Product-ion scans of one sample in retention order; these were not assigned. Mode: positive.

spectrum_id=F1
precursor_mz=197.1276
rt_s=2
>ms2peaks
91.0525	10000;
105.0623	9622;
97.0277	9327;
107.0635	6080;
109.0698	5949;
123.1111	4220;
133.1070	4220;
99.0356	3586;
141.0478	3250;
103.0629	3208;
115.0559	3124;
151.0404	3040;
104.0604	2995;
108.0490	2785;
112.0474	2743;
112.9696	2575;
154.0646	2447;
95.0838	2405;
121.0372	2279;
119.0611	2026;
95.9991	1942;
168.0986	1942

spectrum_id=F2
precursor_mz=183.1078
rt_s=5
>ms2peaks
111.0472	10000;
107.0674	7700;
97.9653	6523;
125.0563	5527;
117.0659	5342;
97.0200	4658;
113.0418	3914;
121.0699	3726;
137.0626	3105;
115.9692	3044;
115.0522	2981;
154.0503	2671;
155.1078	2236;
95.0571	2112;
103.0483	2112;
106.0860	1863;
99.0337	1740;
109.1083	1615;
113.9645	1428;
122.0758	1428;
98.9511	1366;
139.0401	1180

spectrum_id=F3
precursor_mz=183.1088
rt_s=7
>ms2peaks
97.0280	10000;
105.0667	8887;
137.1028	5493;
103.0475	4136;
109.1057	3579;
122.0641	3518;
168.0709	3457;
123.0438	3210;
124.0471	2964;
99.0122	2900;
113.9894	2715;
108.0587	2532;
166.0924	2346;
111.0395	2284;
125.0282	2284;
115.0335	2222;
93.0641	2161;
110.0646	2161;
113.0697	2161;
106.0716	2037;
91.0475	1543;
95.0634	1296

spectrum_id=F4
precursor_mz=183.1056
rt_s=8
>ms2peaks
183.1036	10000;
97.0238	8325;
109.0998	5635;
97.9684	4448;
137.0948	3960;
108.0532	3591;
103.0491	3469;
113.0527	3306;
119.0831	2898;
105.0858	2532;
111.0487	2532;
91.0420	2163;
100.0751	2163;
126.0296	2123;
95.0742	2000;
101.0268	1959;
113.9936	1959;
69.0300	1714;
123.0602	1714;
131.9667	1552;
141.0486	1510;
118.0305	1428

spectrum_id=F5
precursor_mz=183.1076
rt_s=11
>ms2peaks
107.0508	10000;
111.0491	6719;
97.9690	4551;
113.0638	4497;
109.1108	4075;
97.0239	3757;
119.0464	3123;
91.0557	3015;
154.0597	2964;
114.0640	2698;
121.0904	2593;
168.0684	2434;
115.0326	2380;
69.0657	2275;
104.0594	2222;
105.0643	2169;
125.0534	2169;
124.0738	1958;
137.0752	1641;
106.0683	1534;
94.0610	1428;
119.8400	1428

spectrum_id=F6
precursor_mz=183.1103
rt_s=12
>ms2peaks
99.0398	10000;
109.1073	9697;
95.0405	5610;
111.0662	4695;
107.0491	3232;
131.9719	3110;
122.0725	2988;
105.0602	2927;
108.9701	2805;
113.9640	2805;
140.0498	2805;
151.1454	2805;
101.0327	2683;
113.0498	2622;
96.0505	2561;
97.0236	2561;
91.0520	2439;
110.0860	2439;
103.0403	2195;
119.0599	2195;
121.0719	1647;
97.9310	1342

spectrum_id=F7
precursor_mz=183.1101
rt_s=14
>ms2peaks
97.0237	10000;
109.0976	9639;
105.0665	7720;
109.0339	3938;
121.0293	3782;
113.0508	3367;
95.0525	3315;
107.0472	3315;
135.0864	2642;
119.0831	2228;
127.1168	2073;
145.9853	2073;
128.1059	2020;
110.0459	1761;
104.0683	1658;
155.1383	1503;
108.0746	1348;
91.0496	1088;
110.8586	984;
122.0954	984;
109.9431	777;
126.0600	777

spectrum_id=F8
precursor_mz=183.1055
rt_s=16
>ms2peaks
107.0465	10000;
109.1003	5732;
103.0557	5615;
111.0428	4912;
113.0574	4854;
110.0939	3977;
91.0574	3333;
99.0041	3101;
125.0852	3042;
108.0301	2866;
100.0061	2397;
121.0766	2280;
154.0677	1871;
115.0502	1813;
114.0070	1696;
137.0849	1578;
95.0513	1169;
124.0376	1111;
105.0404	760;
97.0007	409

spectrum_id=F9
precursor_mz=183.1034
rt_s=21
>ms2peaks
113.0617	10000;
107.0580	6348;
109.1004	6348;
183.1026	6001;
97.9649	4050;
97.0219	3701;
103.0441	2949;
125.1063	2749;
96.0560	2600;
91.0518	2549;
97.0973	2300;
98.9995	2250;
98.0588	2150;
105.0585	1949;
111.0885	1949;
137.0637	1949;
149.0719	1899;
95.0798	1851;
147.0897	1851;
168.0743	1851;
165.0870	1750;
113.9613	1600

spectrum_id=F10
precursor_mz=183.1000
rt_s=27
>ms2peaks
113.0634	10000;
109.1026	8145;
91.0474	8066;
95.0461	6050;
111.0439	5322;
97.0158	5000;
123.0339	4517;
96.0594	3872;
131.9729	3792;
98.9985	3547;
101.0576	3547;
137.0910	3547;
74.9921	3467;
109.0039	3467;
107.0414	3225;
103.0496	3145;
114.0950	2983;
121.0997	2903;
127.0418	2742;
122.0687	2581;
136.0723	2419;
168.0735	2419

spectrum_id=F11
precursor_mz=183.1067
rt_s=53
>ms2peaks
109.1001	10000;
99.0493	4724;
183.1090	4568;
91.0532	3308;
103.0495	2205;
94.0404	2126;
97.0216	1969;
113.0633	1969;
101.0563	1929;
110.1032	1929;
111.0531	1929;
154.0664	1929;
112.0432	1890;
140.0864	1771;
122.1030	1654;
97.9649	1575;
121.0945	1575;
116.9403	1456;
169.0708	1339;
113.9628	1299;
104.0616	1102;
107.0472	945

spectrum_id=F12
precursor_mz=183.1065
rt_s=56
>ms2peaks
109.0969	10000;
97.9664	9087;
95.0502	6011;
113.0598	5488;
121.0644	3464;
124.0592	3137;
97.0237	2942;
107.0762	2810;
154.1405	2810;
119.0860	2744;
98.0217	2288;
103.0528	2157;
108.0848	2157;
105.0621	2091;
137.1373	1438;
95.9659	1372;
94.1315	1307;
111.9572	980

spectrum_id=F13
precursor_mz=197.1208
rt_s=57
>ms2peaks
107.0527	10000;
103.0507	6387;
197.1227	6045;
105.0682	5322;
115.0406	5093;
91.0494	4639;
99.0453	3916;
109.0691	3916;
95.0813	3879;
111.0435	3499;
97.0458	2966;
123.0669	2472;
92.0602	2053;
121.0664	1787;
104.0644	1711;
124.0537	1711;
141.0587	1711;
106.9859	1597;
137.0962	1597;
135.0737	1559;
167.0898	1559;
105.8473	1521

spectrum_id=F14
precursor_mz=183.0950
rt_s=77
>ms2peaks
109.0975	10000;
97.9616	8838;
122.0658	5615;
95.0529	5410;
108.0659	4727;
119.0767	4314;
107.0438	4177;
125.0579	3081;
101.0583	3013;
103.0496	2603;
105.0651	2397;
110.0979	2329;
113.0729	2261;
139.0374	2261;
104.0608	2054;
115.0609	1986;
124.0499	1986;
136.0413	1986;
91.0594	1576;
111.0706	1301;
136.9728	959;
168.8690	753

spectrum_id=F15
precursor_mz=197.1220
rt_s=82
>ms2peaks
91.0504	10000;
123.1109	9058;
95.0867	7998;
105.0753	7588;
97.0226	6943;
107.0592	6235;
111.0422	6177;
115.0486	3352;
119.0879	3293;
121.0619	3176;
97.9522	3059;
109.1092	3059;
122.0678	3059;
125.1128	3000;
106.0709	2883;
120.0751	2883;
151.1254	2705;
101.0752	2646;
126.9546	2646;
135.1192	2529;
168.0750	2471;
98.0305	2412

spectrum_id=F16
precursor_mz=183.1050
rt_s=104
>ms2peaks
109.0982	10000;
107.0653	6079;
113.0710	4836;
103.0559	4509;
97.0203	3857;
121.0793	2942;
154.0598	2876;
132.0598	2744;
168.0690	2615;
122.0905	2549;
105.0639	2222;
114.0819	2157;
137.1348	1569;
95.0480	1111;
125.8689	1111;
114.9297	784;
124.9932	784;
117.0270	719;
120.8992	654;
87.9425	523

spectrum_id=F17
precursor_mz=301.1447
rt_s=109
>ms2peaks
301.1458	10000;
261.1312	2146;
105.0905	1631;
277.0176	1416;
196.1051	901;
299.0516	773;
284.1045	472;
283.8766	429

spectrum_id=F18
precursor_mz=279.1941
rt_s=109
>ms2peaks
279.1909	10000;
277.1800	2673;
252.0457	710;
188.0577	643;
113.0331	116

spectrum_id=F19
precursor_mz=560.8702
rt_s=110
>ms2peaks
288.9253	10000;
356.9087	2026;
487.8855	1727;
302.2019	1362;
422.0074	1329;
448.8690	1295;
317.9277	1262;
446.8504	1229;
537.9331	1229;
360.9723	1196;
158.9564	1163;
290.8990	1063;
425.2508	1030;
445.1729	1030;
532.6498	997;
301.1390	864;
533.1541	831;
449.0368	764;
463.9798	731;
430.9150	631;
533.9843	565;
290.3645	532

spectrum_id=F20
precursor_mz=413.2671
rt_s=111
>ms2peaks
413.2640	10000;
366.8419	2062;
298.1000	1674;
302.1354	1556;
273.0298	1401;
411.3173	1401;
321.9419	1284;
277.1811	1206;
355.1700	856;
132.9343	506

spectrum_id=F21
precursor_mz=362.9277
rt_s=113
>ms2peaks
295.1037	10000;
361.2435	9597;
273.0988	8799;
343.1064	8799;
336.9600	7997;
301.2385	7599;
341.0932	6998;
324.1977	6797;
241.1297	6599;
299.0885	6398;
317.1346	5798;
317.2130	4798;
143.0182	4597;
323.2295	4597;
297.7784	3999;
273.0071	3199;
289.1183	3199;
281.0490	3000;
317.3143	3000;
360.8568	3000;
307.8709	1800;
361.0444	1200

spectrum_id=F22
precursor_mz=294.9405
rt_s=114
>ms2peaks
109.0738	10000;
97.0244	9139;
111.0528	8272;
113.1025	7239;
134.0682	6550;
293.1819	6550;
275.1338	5689;
84.9563	5000;
126.0343	5000;
292.8423	2068

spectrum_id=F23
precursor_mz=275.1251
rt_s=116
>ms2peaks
257.1118	10000;
273.1320	7444;
95.0524	4782;
118.0839	3150;
135.0611	2500;
109.0254	2391;
100.0686	2337;
102.9178	2337;
162.0896	2337;
98.9709	2119;
126.0496	1956;
138.0317	1902;
270.9855	1902;
233.9866	1468;
256.1257	1468;
272.9661	760

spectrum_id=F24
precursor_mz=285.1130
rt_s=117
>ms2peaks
268.0882	10000;
118.0838	8394;
108.0423	5493;
140.0722	4456;
283.1168	4197;
130.9645	3057;
265.0921	2747;
120.0684	2280;
144.0985	2073;
92.0414	1865;
109.0616	1865;
266.1391	1761;
269.0779	1658;
167.0727	1606;
110.0731	1503;
275.7317	1348;
93.0690	1243;
266.7181	1036;
270.0988	933;
283.2425	674;
197.8775	518;
268.7376	466

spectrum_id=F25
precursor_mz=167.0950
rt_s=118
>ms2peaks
122.0720	10000;
139.0942	5898;
96.0401	1627;
140.1041	1354;
110.0643	1042;
104.0651	768;
120.0434	768;
149.1277	690;
107.0657	625;
124.0382	586;
99.0962	560;
95.0738	508;
94.0243	495;
97.0511	495;
123.0680	430

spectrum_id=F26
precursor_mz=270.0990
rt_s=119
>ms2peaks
270.0979	10000;
108.0443	2825;
109.0698	898;
126.0518	254;
253.1246	249;
268.1366	225;
252.0891	157;
136.0607	150;
123.0817	131;
110.0315	124;
135.0907	115

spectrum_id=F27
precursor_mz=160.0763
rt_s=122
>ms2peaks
130.0664	10000;
115.0523	5386;
103.0529	3301;
160.0760	2429;
117.0558	1934;
102.0425	1913;
104.0507	1327;
131.0687	1190;
132.0830	1013;
118.0621	889;
116.0572	801;
106.0602	545;
143.0663	541;
142.0622	504

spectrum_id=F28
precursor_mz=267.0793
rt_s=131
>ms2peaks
110.0620	10000;
123.0759	5491;
108.0460	4953;
119.0295	4413;
265.1126	4413;
130.0601	4363;
136.0581	3382;
137.0572	2941;
106.0622	2599;
107.0512	2550;
109.0691	2452;
120.0456	2402;
115.0701	2354;
250.0367	2304;
152.0520	2206;
105.0428	2059;
138.0301	2011;
145.0291	1961;
122.0806	1913;
94.0558	1765;
133.0894	1765;
113.0336	1520

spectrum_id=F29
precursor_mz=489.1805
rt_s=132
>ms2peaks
125.0681	10000;
181.1009	2856;
108.0439	1780;
153.0997	1637;
245.1048	1615;
267.0752	1395;
285.1380	1263;
123.0776	1099;
110.0697	1066;
334.9995	967;
126.0679	912;
317.0341	890;
357.0476	802;
111.0483	747;
486.1725	681;
95.0240	648;
305.1114	626;
473.2143	626;
225.8519	560;
260.1403	560;
434.1346	560;
115.0836	527

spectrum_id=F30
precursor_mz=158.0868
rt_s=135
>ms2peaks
103.0527	10000;
130.0679	6987;
115.0513	2169;
102.0498	1927;
116.0626	1626;
114.0229	1597;
128.0577	1024;
143.0711	1024;
100.0679	994;
129.9476	422

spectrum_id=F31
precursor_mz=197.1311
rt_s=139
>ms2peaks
109.0695	10000;
97.0240	9287;
103.0517	7856;
105.0758	6558;
117.0663	6167;
125.0738	5713;
107.0662	5454;
95.0571	5391;
113.0609	4546;
168.0828	4480;
111.0602	4092;
131.0491	3767;
169.0894	3767;
121.0890	3701;
126.1092	3118;
116.0610	2856;
133.0978	2856;
101.0887	2793;
118.9744	2793;
183.0932	2793;
99.9701	2727;
108.0510	2727

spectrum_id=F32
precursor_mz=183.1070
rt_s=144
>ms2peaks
97.0226	10000;
109.1083	5054;
107.0507	4673;
113.9612	4238;
111.0501	4021;
155.0924	4021;
103.0551	3696;
106.0751	3423;
115.0498	3206;
91.0505	3098;
94.0454	3044;
93.0477	2881;
100.0892	2771;
95.0565	2554;
121.0653	2445;
136.0513	2391;
123.1108	2283;
102.0479	2174;
96.9587	2065;
110.0935	2010;
99.0248	1902;
113.0675	1848

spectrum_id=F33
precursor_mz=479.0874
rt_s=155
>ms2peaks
299.0915	10000;
110.0689	6299;
261.0903	4741;
297.0396	4155;
335.0262	3767;
295.9923	3247;
282.0754	3118;
319.1702	3118;
259.0871	2922;
456.1218	2922;
281.1082	2856;
347.2720	2856;
127.0890	2793;
295.7489	2793;
338.0885	2793;
448.2059	2793;
336.9706	2727;
379.0524	2727;
294.1381	2598;
311.1138	2598;
364.0372	2598;
417.1162	2598

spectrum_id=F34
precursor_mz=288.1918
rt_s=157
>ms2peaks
288.1930	10000;
110.0554	1724;
137.0441	613;
270.1949	463;
108.0404	358;
269.1087	348;
271.1742	344;
105.0451	303;
124.0780	303;
98.0564	256;
120.0330	249;
126.0892	228;
154.0855	221;
286.1288	201;
83.0647	198;
134.0580	198;
148.0808	191;
128.0399	187;
100.0847	184;
107.0513	181;
95.0429	177;
144.0810	177

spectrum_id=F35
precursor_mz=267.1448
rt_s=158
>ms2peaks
267.1422	10000;
110.0497	2922;
123.0739	2771;
122.0728	2605;
136.0616	1931;
124.0828	1804;
109.0531	1626;
130.0582	1360;
137.0562	1207;
108.0509	1068;
119.0282	1068;
265.1064	750;
111.0795	699;
105.0348	610;
107.0771	610;
94.0448	546;
212.1194	546;
237.1438	546;
159.0682	521;
112.0495	508;
98.0557	496;
96.0419	470

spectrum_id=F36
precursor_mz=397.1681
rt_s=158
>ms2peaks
397.1721	10000;
113.0342	2006;
379.1611	1638;
110.0709	1248;
395.1635	459;
380.1633	407;
381.1811	382;
114.0372	311;
333.1580	273;
136.0768	245;
96.0066	237;
261.0895	205;
363.3408	165;
154.0392	160;
361.1368	157;
141.0740	151;
97.0150	148;
134.0579	148;
268.1126	142;
283.0912	140;
340.0527	128;
112.9577	125

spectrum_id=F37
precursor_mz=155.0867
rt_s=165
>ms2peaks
136.0791	10000;
108.0771	6074;
127.0833	2103;
95.0177	2009;
110.0410	2009;
94.0627	1776;
118.0577	1776;
91.0499	1729;
111.0352	1589;
111.1007	1355;
92.9687	748

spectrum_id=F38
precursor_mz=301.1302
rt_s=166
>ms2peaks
301.1285	10000;
273.1378	3408;
110.0726	2610;
283.1067	2017;
91.0508	1219;
299.1586	988;
107.0434	938;
117.0671	726;
122.0698	706;
281.1449	656;
100.0808	595;
284.1079	595;
93.0411	565;
138.0524	544;
143.0760	534;
268.0931	484;
281.0616	474;
287.0201	474;
129.0674	464;
258.1839	464;
123.0931	433;
108.0460	423

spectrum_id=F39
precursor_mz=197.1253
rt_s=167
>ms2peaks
123.1106	10000;
107.0565	8481;
108.0624	8228;
109.0612	7344;
105.0683	7280;
127.0759	6519;
110.0638	6455;
125.0725	6455;
98.0558	6138;
95.0535	6011;
97.0233	5127;
99.0371	4683;
121.0898	4683;
113.0441	4304;
124.1066	4114;
97.0795	3923;
119.0886	3418;
94.9942	3228;
117.0517	3101;
103.0459	3037;
115.0508	2913;
102.0412	2849

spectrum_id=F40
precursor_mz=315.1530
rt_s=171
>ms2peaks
315.1573	10000;
123.0899	1567;
281.1464	1344;
298.1359	1091;
130.0692	998;
113.0309	951;
140.1393	681;
299.1169	540;
139.1255	464;
86.0519	411;
313.1554	387;
124.0952	381;
157.9932	340;
133.0984	329;
296.1161	329;
103.9702	299;
158.0793	288;
263.0737	282;
99.0755	270;
272.2411	270;
93.0070	264;
111.0487	264

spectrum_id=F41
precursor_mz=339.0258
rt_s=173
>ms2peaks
130.0627	10000;
322.1248	4404;
155.0890	4365;
139.0814	3174;
109.0454	3135;
321.1191	3015;
127.0810	2620;
296.0409	2301;
153.0635	2262;
301.0917	1945;
124.0375	1904;
337.1594	1786;
280.1320	1746;
275.1468	1707;
137.0668	1666;
114.0913	1627;
98.0574	1587;
255.0895	1587;
147.0582	1508;
146.0558	1469;
325.1161	1469;
86.0518	1428

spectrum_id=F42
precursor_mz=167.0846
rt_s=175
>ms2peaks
125.0727	10000;
108.0427	8384;
94.0590	7676;
93.0586	6968;
96.0713	4343;
98.0518	4243;
106.0908	3940;
97.9613	3838;
107.0728	3738;
109.0724	3333;
110.0400	3333;
118.0553	2827;
134.0867	2627;
131.8326	1818;
167.0823	1313

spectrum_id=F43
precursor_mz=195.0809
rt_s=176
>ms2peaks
107.0772	10000;
109.0724	9937;
111.0603	8882;
106.0605	8159;
91.0504	4736;
105.0724	4539;
110.0691	4343;
125.0732	4211;
95.0743	3618;
103.0463	3289;
109.0043	3157;
122.0515	3157;
128.0603	3157;
168.0735	3027;
93.0570	2830;
97.0202	2830;
115.0340	2830;
92.0427	2764;
94.0367	2698;
117.0714	2698;
135.0795	2566;
98.0384	2434

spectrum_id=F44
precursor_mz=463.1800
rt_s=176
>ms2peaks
463.1835	10000;
137.0437	1874;
267.0780	1549;
445.1885	1311;
110.0685	1213;
461.1706	1019;
420.0984	997;
446.1838	910;
372.1471	856;
306.9823	737;
320.0244	737;
95.0137	672;
107.0522	650;
96.0393	639;
408.0477	639;
282.0003	629;
166.0798	574;
338.0117	574;
123.0703	563;
249.1379	563;
389.9550	563;
254.1042	542

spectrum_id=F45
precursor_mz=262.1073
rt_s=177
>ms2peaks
130.0668	10000;
131.0667	3350;
158.0561	3164;
159.0641	1953;
104.0556	1936;
175.0598	1296;
96.0424	1262;
115.0480	892;
147.0637	859;
102.0444	808;
123.1052	741;
154.0649	741;
103.0612	690;
108.0369	673;
110.0494	657;
125.0729	640;
107.0691	606;
118.0739	589;
133.0682	589;
91.0473	573;
126.0730	573;
242.0851	539

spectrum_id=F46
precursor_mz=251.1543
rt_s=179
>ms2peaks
110.0679	10000;
93.0406	2043;
137.0474	1603;
249.1342	1359;
130.0664	1265;
111.0713	909;
104.0484	881;
121.0724	778;
133.0639	721;
95.0628	665;
146.0626	665;
94.0414	609;
117.0564	581;
119.0475	581;
118.0552	572;
136.0595	525;
123.0578	497;
106.0669	469;
116.0626	469;
160.0876	450;
161.0879	422;
107.0773	412

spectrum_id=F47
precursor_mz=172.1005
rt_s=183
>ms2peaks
102.0441	10000;
103.0528	7104;
130.0632	5454;
128.0487	4536;
129.0487	3743;
146.0614	3689;
117.0549	1704;
91.0492	1375;
104.0473	912;
133.0475	682;
101.0424	610;
118.0624	429;
86.0507	423

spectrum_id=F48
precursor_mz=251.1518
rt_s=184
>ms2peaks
110.0709	10000;
93.0415	1539;
95.0566	1150;
111.0747	1038;
108.0507	802;
107.0579	630;
94.0405	450

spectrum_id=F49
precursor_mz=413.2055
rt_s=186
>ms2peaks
413.2020	10000;
267.0757	7222;
113.0319	2861;
395.1860	2432;
268.0805	2347;
411.1826	2076;
381.1904	1226;
110.0744	992;
282.0762	861;
264.0597	543;
269.0709	533;
339.0887	533;
264.1436	524;
125.0676	505;
95.0583	477;
361.1422	477;
108.0660	458;
379.1939	458;
322.0888	449;
138.0743	440;
363.1053	421;
127.0782	412

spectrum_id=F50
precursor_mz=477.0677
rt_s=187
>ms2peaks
267.0706	10000;
381.0778	5615;
340.9935	3379;
251.1664	2849;
323.0955	2571;
363.0279	2123;
309.0681	2039;
339.0263	1956;
110.0760	1927;
382.0918	1760;
365.0977	1732;
311.0459	1620;
477.0611	1481;
111.0418	1453;
270.0874	1368;
286.0826	1340;
289.0059	1312;
398.0490	1285;
312.1259	1257;
329.1006	1257;
394.0922	1257;
475.0469	1257

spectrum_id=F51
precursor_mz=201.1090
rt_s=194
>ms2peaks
130.0660	10000;
103.0528	2839;
107.0493	1774;
115.0499	1683;
102.0454	1066;
129.0584	977;
119.0565	819;
131.0894	741;
91.0489	595;
139.0946	595;
104.0377	583;
123.0674	561;
125.0695	528;
101.0569	516;
120.0387	516;
140.1036	505;
153.0935	494;
96.0713	460;
142.0725	460;
118.0864	415;
117.0626	404;
135.0603	404

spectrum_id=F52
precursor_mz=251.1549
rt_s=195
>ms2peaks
110.0703	10000;
93.0401	1665;
95.0587	907;
111.0698	907

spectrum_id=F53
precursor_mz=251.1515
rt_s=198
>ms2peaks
110.0718	10000;
93.0428	3306;
111.0710	1123;
107.0503	596;
121.0499	404

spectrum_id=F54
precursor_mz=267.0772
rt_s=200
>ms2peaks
267.0789	10000;
265.1563	2761;
92.0466	2476;
109.1026	2047;
142.1209	1904;
94.0226	1666;
100.0613	1666;
121.0737	1523;
115.0181	1285;
96.0303	1000;
256.2482	714;
110.0098	619;
110.0517	619;
265.2944	524

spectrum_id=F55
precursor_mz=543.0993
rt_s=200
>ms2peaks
297.1119	10000;
298.1067	2598;
267.0736	1267;
279.0961	1147;
301.0953	750;
299.0957	605;
107.0614	574;
110.0679	561;
302.0966	511;
270.0994	486

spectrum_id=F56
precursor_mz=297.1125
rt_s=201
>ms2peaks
297.1089	10000;
279.0955	3347;
107.0618	1860;
280.1009	1071;
295.1216	908;
110.0274	893;
267.1458	789;
278.1869	774;
121.0697	729;
123.0047	729;
295.1959	729;
177.0628	640;
99.0307	625;
272.1838	625;
286.1562	610;
120.0580	536;
123.1053	536;
173.0705	491;
96.0807	432;
281.0658	432;
114.0478	402;
122.0620	402

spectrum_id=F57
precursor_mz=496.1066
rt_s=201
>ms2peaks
110.0722	10000;
452.0843	3530;
317.0205	3000;
251.1492	1666;
95.0534	990;
111.0697	941;
267.0793	823;
135.0524	716;
284.0991	667;
254.1039	657;
336.9860	647;
252.1459	637;
340.0305	627;
352.0390	608;
453.0701	598;
105.0399	480;
398.1107	471;
98.0564	461;
209.0038	432;
299.0158	421;
342.0249	421;
418.1476	421

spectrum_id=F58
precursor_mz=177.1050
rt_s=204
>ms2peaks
93.0528	10000;
130.0667	8799;
102.0478	7720;
104.0528	7344;
105.0415	7026;
121.0752	6265;
151.1014	3418;
160.0497	3164;
103.0653	2913;
118.0787	2913;
106.0643	2849;
146.0814	2849;
92.0458	2595;
132.0896	2532;
131.0671	2468;
107.0756	2405;
117.0572	2279;
135.0490	2279;
133.0756	2152;
108.0423	1962;
91.0325	1709;
122.0783	1646

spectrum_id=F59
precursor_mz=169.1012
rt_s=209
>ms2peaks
98.0541	10000;
96.0740	3872;
141.0977	3386;
94.0630	3306;
113.1083	3145;
121.0753	2903;
107.0749	2581;
111.0656	2419;
125.0760	1210;
99.9234	1129;
97.9248	1049;
96.9187	968

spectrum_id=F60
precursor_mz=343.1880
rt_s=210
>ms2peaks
113.0255	10000;
109.0705	6958;
144.0479	4782;
114.0275	4704;
325.1455	4071;
130.0707	3320;
145.0679	3281;
115.0295	3162;
118.1008	2450;
307.1663	2372;
341.1479	1976;
291.0954	1937;
125.0323	1818;
295.0841	1818;
101.0690	1779;
128.0356	1660;
281.2062	1660;
297.1705	1621;
112.0335	1581;
124.0683	1581;
127.0393	1581;
315.1714	1581

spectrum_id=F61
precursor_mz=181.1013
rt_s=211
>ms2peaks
105.0508	10000;
110.0084	7725;
108.0749	6235;
109.0972	5347;
124.0193	4753;
150.0166	4355;
120.0658	3960;
137.0857	3862;
179.0850	3862;
91.0511	3762;
164.0203	3762;
104.0654	3665;
150.1329	3564;
107.0614	3464;
103.0507	3367;
122.0630	3367;
97.0107	3267;
95.9991	3169;
125.0650	2871;
97.0728	2673;
123.0673	2377;
148.8175	1881

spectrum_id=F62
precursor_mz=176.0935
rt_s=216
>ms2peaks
130.0636	10000;
103.0512	5488;
104.0454	4456;
102.0396	4402;
107.0676	3423;
131.0636	3098;
118.0603	2717;
94.0642	2610;
133.0795	2610;
120.0597	2445;
146.0893	2065;
92.0501	1957;
158.0863	1957;
115.0398	1685;
134.0724	1685;
160.0648	1685;
112.0212	1576;
108.0634	1467;
121.0913	1196;
102.9936	1141

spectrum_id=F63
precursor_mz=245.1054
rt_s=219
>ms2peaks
125.0705	10000;
181.0986	3569;
98.0567	1263;
127.0478	767;
126.0713	649;
182.1005	484

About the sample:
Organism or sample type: Bacteria (unidentified marine isolate)
Acquired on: micrOTOF-Q II
Preparation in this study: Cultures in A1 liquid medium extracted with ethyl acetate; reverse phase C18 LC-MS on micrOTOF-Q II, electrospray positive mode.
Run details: extract: ethyl acetate; material: bacterial culture extract; method: C18 reverse phase, ESI positive, micrOTOF-Q II; insecticidal activity class: C; medium: A1 liquid medium
Dataset: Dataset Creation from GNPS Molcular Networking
